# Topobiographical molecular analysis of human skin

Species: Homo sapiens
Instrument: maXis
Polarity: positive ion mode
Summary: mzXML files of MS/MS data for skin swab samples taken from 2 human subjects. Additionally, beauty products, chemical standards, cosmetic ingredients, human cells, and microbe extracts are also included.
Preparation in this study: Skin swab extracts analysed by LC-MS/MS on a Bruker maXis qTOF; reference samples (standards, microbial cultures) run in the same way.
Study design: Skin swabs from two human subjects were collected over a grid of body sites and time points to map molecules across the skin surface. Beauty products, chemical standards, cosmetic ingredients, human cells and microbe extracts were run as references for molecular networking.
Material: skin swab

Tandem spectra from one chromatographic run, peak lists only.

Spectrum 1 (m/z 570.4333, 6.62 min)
Peak m/z  Intensity
132.9877  1697
176.9821  1440
183.0811  848
227.0761  646
264.9757  485
271.0680  740
282.9760  485
315.0592  1010
370.9605  2679
371.9637  525
372.9609  606
553.0344  10000
554.0375  2826
555.0374  727

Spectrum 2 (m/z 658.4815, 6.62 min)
Peak m/z  Intensity
132.9917  1172
162.9585  1547
176.9859  1496
336.8627  948
364.8770  1671
365.8730  898
440.9604  998
458.9544  1222
542.9987  1596
560.9971  10000
562.0035  4738
641.0264  9329
642.0286  3865
656.8514  2345

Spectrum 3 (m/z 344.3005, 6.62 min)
Peak m/z  Intensity
104.9575  3633
106.0103  2488
120.9780  415
147.0243  431
148.9464  431
162.9575  10000
163.9609  763
199.0222  431
258.9358  415
283.0583  763
287.8132  398
300.8441  448
311.0338  614
326.0747  415

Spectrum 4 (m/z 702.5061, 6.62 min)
Peak m/z  Intensity
162.9581  2752
176.9841  2116
220.9800  1666
336.8586  1534
342.9083  3994
364.8738  7776
502.9523  1773
586.9913  1773
604.9919  10000
605.9955  3782
606.9972  1560
685.0210  4736
686.0193  2301
700.8403  1957

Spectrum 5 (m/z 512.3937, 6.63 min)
Peak m/z  Intensity
132.9900  1641
169.0743  477
176.9854  1548
220.9814  979
238.9758  439
257.0650  1406
301.0586  879
308.9697  598
326.9672  1899
327.9701  812
407.0500  544
495.0354  10000
496.0396  2522
497.0367  439

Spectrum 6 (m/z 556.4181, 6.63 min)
Peak m/z  Intensity
132.9908  4453
176.9862  2731
213.0676  1447
220.9813  1776
238.9743  1257
257.0621  1858
264.9763  1966
302.0692  1175
336.8626  1175
370.9623  1858
371.9657  1557
539.0313  10000
540.0323  3524
540.9754  1175

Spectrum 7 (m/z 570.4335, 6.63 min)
Peak m/z  Intensity
132.9906  2258
162.9532  858
176.9838  2371
181.0652  677
220.9785  2348
264.9767  632
271.0695  1671
315.0587  1016
370.9626  4583
371.9656  1513
509.0390  677
553.0366  10000
554.0352  5802
555.0444  1242

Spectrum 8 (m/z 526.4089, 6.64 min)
Peak m/z  Intensity
117.0068  631
127.0570  467
132.9909  1907
178.9906  454
220.9824  467
271.0686  1149
282.9732  493
308.9753  555
315.0650  1401
326.9672  5000
327.9701  1061
509.0421  10000
510.0474  4092
511.0488  1010

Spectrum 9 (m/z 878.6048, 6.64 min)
Peak m/z  Intensity
116.9717  3410
127.0570  2729
130.9940  3297
132.9904  5000
246.8446  2841
258.9263  2615
315.0650  2841
419.9940  2615
657.5895  2841
713.6666  3183
722.3097  2729
731.7788  3068
860.9991  10000
862.0070  3751

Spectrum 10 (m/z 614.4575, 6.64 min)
Peak m/z  Intensity
132.9891  2424
176.9832  1282
220.9766  1958
271.0712  862
308.9684  1142
315.0585  1469
336.8622  1724
337.8761  979
396.9708  956
414.9566  4148
415.9632  1306
597.0305  10000
598.0355  2681
599.0316  1306

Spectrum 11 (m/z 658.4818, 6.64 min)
Peak m/z  Intensity
104.9594  1349
132.9887  1594
162.9558  1042
220.9789  1349
271.0688  1073
315.0676  1104
341.0215  1472
352.9604  1134
364.8744  3128
458.9536  2576
560.9967  1717
597.0205  1073
641.0260  10000
642.0342  1932

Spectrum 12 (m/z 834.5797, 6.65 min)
Peak m/z  Intensity
105.0323  1400
133.0361  2488
135.0436  1400
147.0525  1400
265.0597  1658
275.9869  1607
315.1743  2124
358.8914  2021
737.2371  3783
738.2303  2384
739.2383  1710
817.3009  10000
818.2968  3783
819.2979  1503

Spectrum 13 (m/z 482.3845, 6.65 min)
Peak m/z  Intensity
113.0947  509
133.0374  1329
177.0475  740
179.0461  497
221.0575  821
239.0628  844
271.1662  1549
283.0732  4531
284.0765  1029
315.1721  1017
450.1251  474
465.2111  10000
466.2148  3076
467.2189  590

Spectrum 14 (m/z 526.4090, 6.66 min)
Peak m/z  Intensity
133.0381  1548
177.0467  759
178.0501  637
183.1449  759
221.0553  1062
265.0694  941
271.1658  759
315.1747  895
327.0832  3899
328.0768  956
509.2237  10000
510.2263  3201
523.1786  592
524.1820  668

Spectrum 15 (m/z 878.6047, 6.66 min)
Peak m/z  Intensity
109.0264  5609
133.0345  9511
177.0460  7316
233.0304  5853
265.0772  10000
315.1743  5853
353.0936  9023
580.0708  6586
583.1580  5853
719.1771  5853
740.3552  7071
781.2394  9271
861.3066  10000
862.3034  7805

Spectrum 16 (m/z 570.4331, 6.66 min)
Peak m/z  Intensity
133.0364  1862
177.0472  2030
199.0537  1006
221.0575  2281
265.0660  839
271.1633  1309
283.0786  587
297.1342  1006
309.0770  654
315.1790  805
371.0969  3121
372.1043  688
553.2325  10000
554.2357  3994

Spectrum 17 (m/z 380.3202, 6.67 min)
Peak m/z  Intensity
107.0678  413
133.0839  2263
134.0883  353
169.1959  628
177.1109  1110
195.1210  5732
196.1218  1102
213.2228  465
257.2492  1127
258.2466  456
301.2665  379
319.2815  490
363.3094  10000
364.3092  2925

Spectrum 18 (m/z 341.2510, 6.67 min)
Peak m/z  Intensity
105.0327  4374
106.0357  577
163.0741  10000
163.1078  529
178.0707  529
199.0626  553
205.1220  553
209.9653  649
218.1121  577
248.0801  505
260.1768  505
321.2339  529
322.2539  625
324.2807  505

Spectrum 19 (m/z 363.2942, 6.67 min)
Peak m/z  Intensity
105.0335  2245
133.0825  3130
151.0938  3198
152.1065  1769
163.0738  5171
164.0782  10000
169.1892  2722
180.1088  1837
185.1301  1769
195.1206  3130
243.0970  2041
257.2433  2925
281.2455  2517
321.1081  1973

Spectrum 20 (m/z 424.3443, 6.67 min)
Peak m/z  Intensity
111.1156  1242
113.1303  1013
133.0836  2288
134.0851  1666
155.0978  1013
177.1098  3105
213.2149  1274
239.1465  6338
251.0356  1013
257.2442  2091
318.2002  980
407.3341  10000
408.3358  3301
422.3842  1078

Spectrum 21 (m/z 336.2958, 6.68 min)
Peak m/z  Intensity
111.1250  888
128.1557  921
133.0833  3882
134.0862  724
135.1123  789
139.1070  822
151.0711  888
151.0942  10000
152.0994  1514
179.1362  1053
277.0800  888
297.2304  1086
319.2854  4802
320.2804  3882

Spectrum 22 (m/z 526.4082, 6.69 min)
Peak m/z  Intensity
133.0853  1799
177.1107  1520
183.2074  570
221.1371  1781
239.1446  315
265.1614  428
271.2627  618
283.1694  273
315.2881  463
327.1994  3728
328.1998  499
509.4032  10000
510.4055  2832
511.4138  671

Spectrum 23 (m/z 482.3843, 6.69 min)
Peak m/z  Intensity
127.1472  372
133.0845  1477
177.1103  1126
221.1361  981
239.1443  547
267.1758  465
271.2602  609
283.1739  6064
284.1734  775
315.2833  671
421.3463  403
465.3772  10000
466.3799  2241
467.3799  630

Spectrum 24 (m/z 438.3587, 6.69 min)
Peak m/z  Intensity
102.0657  530
127.1450  568
133.0840  3257
177.1078  2064
183.2078  871
219.1234  530
221.1380  1136
239.1470  8506
240.1490  1270
340.2074  947
421.3506  10000
422.3524  4658
423.3524  663
435.2635  625

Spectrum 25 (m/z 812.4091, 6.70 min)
Peak m/z  Intensity
101.0598  1677
105.0319  4695
111.0421  2852
177.0890  10000
201.1107  3062
273.1672  3123
377.1971  1949
378.1951  1426
401.2175  2810
473.2748  2139
577.2999  1614
601.3177  1908
777.4026  1949
795.4106  2725

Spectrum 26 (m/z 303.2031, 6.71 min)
Peak m/z  Intensity
89.0208  562
113.0563  356
117.0180  223
145.0843  10000
146.0866  1069
155.0717  285
159.1374  258
174.0846  365
191.0902  267
199.1664  223
201.1461  1274
202.1540  499
219.1557  392
269.1194  241

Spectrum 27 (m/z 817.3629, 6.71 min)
Peak m/z  Intensity
105.0324  7231
111.0452  5538
177.0903  10000
309.1875  6465
325.1970  3846
423.1951  6465
545.2379  3846
546.2487  6465
585.2874  5078
598.6135  3846
599.2700  4154
641.3080  4925
695.3678  4154
814.4404  5078

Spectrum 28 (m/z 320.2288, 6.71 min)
Peak m/z  Intensity
89.0216  336
117.0146  170
145.0849  10000
146.0885  1119
159.1374  203
173.0782  414
201.1473  4729
202.1489  528
219.1587  598
229.1411  550
247.1504  332
303.2140  450
304.2156  247
318.7203  170

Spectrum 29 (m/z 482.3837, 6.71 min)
Peak m/z  Intensity
133.0838  2072
177.1107  1874
178.1174  473
221.1389  690
227.2343  552
239.1469  651
265.1670  602
283.1727  5708
284.1785  848
285.1894  503
303.2141  631
465.3764  10000
466.3793  3127
467.3801  671

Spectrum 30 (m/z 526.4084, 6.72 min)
Peak m/z  Intensity
105.0356  536
133.0842  1099
177.1111  1469
221.1362  996
239.1479  651
265.1610  1060
283.1706  562
327.1980  5962
328.1987  881
428.2489  536
451.3211  587
509.4036  10000
510.4049  3064
511.4131  779

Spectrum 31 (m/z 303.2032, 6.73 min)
Peak m/z  Intensity
89.0218  475
117.0144  407
139.1046  260
142.8650  271
145.0846  10000
146.0873  1154
173.0809  305
191.0878  260
199.1606  260
201.1469  1459
202.1492  554
204.0538  283
247.1571  294
293.0905  305

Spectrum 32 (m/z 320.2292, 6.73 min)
Peak m/z  Intensity
89.0226  347
99.0058  289
145.0846  10000
146.0876  1306
159.1373  397
173.0772  322
191.0851  273
201.1471  5000
202.1502  777
219.1581  496
229.1415  496
238.0962  264
303.2144  785
318.2059  570

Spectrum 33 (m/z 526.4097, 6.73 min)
Peak m/z  Intensity
131.0664  495
133.0853  1598
177.1106  1853
221.1387  1102
239.1504  455
265.1649  447
271.2618  1174
283.1736  495
315.2855  1445
327.1986  5527
328.2014  1373
509.4025  10000
510.4063  3098
511.4051  1062

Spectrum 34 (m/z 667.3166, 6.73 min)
Peak m/z  Intensity
107.0500  342
141.0151  342
325.1965  6533
326.2013  1844
355.2795  593
365.1329  10000
366.1394  1687
367.1408  659
367.2113  474
439.2166  435
479.3325  408
663.4649  2227
664.4692  2793
665.4734  1331

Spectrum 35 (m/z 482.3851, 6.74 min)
Peak m/z  Intensity
133.0841  1326
177.1099  1605
178.1130  349
183.2085  309
195.1182  531
221.1369  600
271.2609  663
283.1734  7988
284.1770  1497
315.2854  629
465.3762  10000
466.3799  3040
467.3861  526
468.3787  349

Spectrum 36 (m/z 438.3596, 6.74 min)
Peak m/z  Intensity
102.0637  320
113.1303  395
124.0802  299
133.0839  2998
177.1090  1014
183.2104  619
195.1215  534
239.1472  8208
240.1502  854
313.7276  299
340.2057  502
421.3507  10000
422.3524  1750
436.2899  320

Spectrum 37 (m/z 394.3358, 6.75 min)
Peak m/z  Intensity
127.1461  469
133.0844  2441
151.0916  488
171.0472  566
177.1115  781
183.2076  469
195.1217  10000
196.1244  1680
197.1261  469
230.1477  488
252.0540  508
255.1981  488
377.3247  7812
378.3265  2969

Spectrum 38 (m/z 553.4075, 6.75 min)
Peak m/z  Intensity
117.0956  1611
133.0836  4958
161.1217  1281
177.1098  4050
178.1153  1488
221.1376  5039
227.2345  1736
283.1717  2107
309.1907  1405
327.1974  2314
337.1035  1405
353.2108  1281
371.2269  10000
373.2343  2067

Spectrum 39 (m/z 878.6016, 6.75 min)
Peak m/z  Intensity
111.1177  4405
133.0825  5424
353.1660  5084
439.3210  4405
536.9183  5084
551.3298  9656
592.4080  4405
601.9304  4576
642.1240  4576
682.0319  4576
861.6187  10000
862.6157  7458
863.6354  6271
875.6047  5931

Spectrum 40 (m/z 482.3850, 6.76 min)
Peak m/z  Intensity
113.1316  287
127.1467  240
133.0848  1780
177.1106  1202
183.2083  256
221.1389  452
227.2375  189
271.2620  680
283.1734  7007
284.1776  601
315.2880  245
465.3779  10000
466.3816  3181
467.3839  512

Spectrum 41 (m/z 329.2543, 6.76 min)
Peak m/z  Intensity
93.0700  1637
107.0838  1583
121.1008  2627
123.1171  3003
135.1152  4316
137.1321  2014
149.0587  3706
149.1313  1583
219.2095  10000
220.2139  2590
237.2196  8452
238.2266  3147
255.2297  1295
311.2561  7607

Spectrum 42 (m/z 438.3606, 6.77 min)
Peak m/z  Intensity
127.1461  544
133.0846  2318
151.0961  498
177.1114  1421
195.1203  655
221.1388  491
239.1476  10000
240.1517  1401
271.2619  458
315.2889  504
377.3297  367
421.3514  9277
422.3529  2678
423.3541  452

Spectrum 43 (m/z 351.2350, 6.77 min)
Peak m/z  Intensity
107.0681  694
113.1318  510
127.1478  1061
133.0566  510
133.0878  1265
151.0954  10000
193.1218  633
217.0448  510
251.2068  530
272.2663  571
305.2083  510
310.2373  612
333.2969  1693
348.7425  1755

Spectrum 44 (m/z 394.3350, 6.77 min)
Peak m/z  Intensity
107.0686  696
133.0847  2104
151.0958  327
177.1108  721
195.1223  10000
196.1250  1194
199.1273  240
228.2397  249
230.1517  404
271.2536  438
274.1691  240
377.3259  6133
378.3285  1864
379.3307  645

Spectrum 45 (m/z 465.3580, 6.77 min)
Peak m/z  Intensity
111.1192  844
133.0837  5361
149.0256  813
177.1091  2710
184.2156  994
195.1189  1175
221.1388  1265
227.2336  1054
239.1481  1597
283.1728  10000
284.1744  1476
421.3514  1024
422.3553  994
463.2928  1024

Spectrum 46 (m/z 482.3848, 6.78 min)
Peak m/z  Intensity
133.0844  1849
177.1112  1298
183.2104  314
195.1198  377
221.1346  790
239.1486  310
271.2624  498
283.1730  7983
284.1772  956
315.2868  911
417.3312  314
465.3767  10000
466.3801  2294
467.3825  431

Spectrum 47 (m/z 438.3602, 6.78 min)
Peak m/z  Intensity
133.0833  1694
151.0923  627
177.1109  1289
183.2106  479
221.1355  513
227.2364  337
239.1473  9058
240.1490  1392
241.1528  337
271.2626  479
315.2883  593
421.3504  10000
422.3534  2654
423.3574  662

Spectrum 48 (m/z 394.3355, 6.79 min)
Peak m/z  Intensity
107.0695  357
113.1338  417
133.0845  2094
151.0948  460
177.1112  732
183.2076  341
195.1211  10000
196.1235  1652
271.2698  468
278.0985  392
377.3253  9048
378.3279  2128
379.3288  451
392.3052  621

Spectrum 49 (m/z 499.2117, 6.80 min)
Peak m/z  Intensity
105.0319  2981
106.0352  189
123.0423  389
124.0433  151
176.8813  151
177.0897  10000
178.0923  1509
355.2594  173
377.1932  1633
378.1962  687
379.2053  206
445.3235  254
497.2616  200
497.3013  238

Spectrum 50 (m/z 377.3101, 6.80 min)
Peak m/z  Intensity
89.0577  823
105.0321  2817
105.0680  1361
106.0341  1108
121.0961  791
133.0845  3481
151.0924  1962
177.0890  981
177.1104  3291
195.1215  10000
196.1285  1677
205.1901  728
235.1021  823
278.1064  854

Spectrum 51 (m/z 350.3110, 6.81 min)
Peak m/z  Intensity
104.8867  371
105.0325  371
107.0685  613
117.0911  484
127.1456  581
133.0829  2000
151.0951  10000
152.0979  1387
160.9884  452
251.1139  403
287.0866  403
296.3018  468
333.2979  3145
334.2947  613

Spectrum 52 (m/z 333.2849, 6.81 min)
Peak m/z  Intensity
105.0331  4341
105.0680  566
106.0321  1213
129.1523  566
131.0412  728
132.0788  755
149.0580  10000
150.0602  1294
151.0962  2776
152.1019  1267
167.1072  566
191.1701  593
285.1898  674
330.1602  647

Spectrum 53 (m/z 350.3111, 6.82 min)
Peak m/z  Intensity
83.0406  415
107.0674  763
124.0789  514
133.0849  1426
134.0902  862
151.0949  10000
152.0989  945
182.0590  415
183.2094  597
228.2423  415
286.0637  431
302.1624  481
333.2966  3896
334.3058  713

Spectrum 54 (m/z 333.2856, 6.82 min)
Peak m/z  Intensity
105.0318  1927
113.0774  514
127.1449  750
133.0838  428
149.0575  10000
150.0617  835
151.0938  4753
179.1228  557
210.9747  428
277.0798  428
289.2367  407
294.2455  471
312.8864  428
331.2959  535

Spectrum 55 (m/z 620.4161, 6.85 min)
Peak m/z  Intensity
102.0678  4893
153.0940  5531
201.1241  4893
206.0315  4893
282.1600  5321
315.1310  4893
324.1234  5531
327.7702  5107
365.1313  7449
539.1830  5745
591.9295  6169
600.4622  5107
617.3742  5107
617.4829  10000

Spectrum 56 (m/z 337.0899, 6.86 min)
Peak m/z  Intensity
95.0851  5238
105.0325  5953
111.1136  5715
133.0841  5476
151.0990  6191
192.9311  5238
225.2225  9047
226.2287  10000
243.2255  5238
295.2254  7147
300.2566  8809
313.1459  6909
315.1803  8809
335.2150  7618

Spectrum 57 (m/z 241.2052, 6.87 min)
Peak m/z  Intensity
109.1003  1577
121.1000  3230
125.0956  2262
125.1323  1637
135.1153  5239
139.1101  3706
149.1304  3379
153.1263  2411
163.0734  2128
163.1458  2871
167.1407  3052
205.1930  10000
206.1968  3333
223.2047  5312

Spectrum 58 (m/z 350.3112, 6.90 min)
Peak m/z  Intensity
107.0672  377
115.0543  330
119.0806  361
127.1472  314
133.0835  1570
141.1687  377
151.0540  314
151.0952  10000
152.0980  1099
153.0988  298
183.2060  675
315.2352  314
333.1986  330
333.3022  1021

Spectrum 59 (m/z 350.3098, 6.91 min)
Peak m/z  Intensity
113.1313  891
119.0841  772
133.0834  1703
141.1654  872
151.0948  10000
152.0989  1387
157.0550  515
183.2097  732
203.1421  495
203.1818  495
333.2975  2891
334.3034  891
335.3013  654
340.7164  535

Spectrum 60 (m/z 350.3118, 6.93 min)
Peak m/z  Intensity
89.0632  748
91.0524  492
107.0666  492
113.1323  472
124.0768  610
133.0868  1456
134.0869  512
135.1169  492
151.0953  10000
152.0984  1456
262.9421  433
309.2410  1083
331.2637  433
333.2977  2480
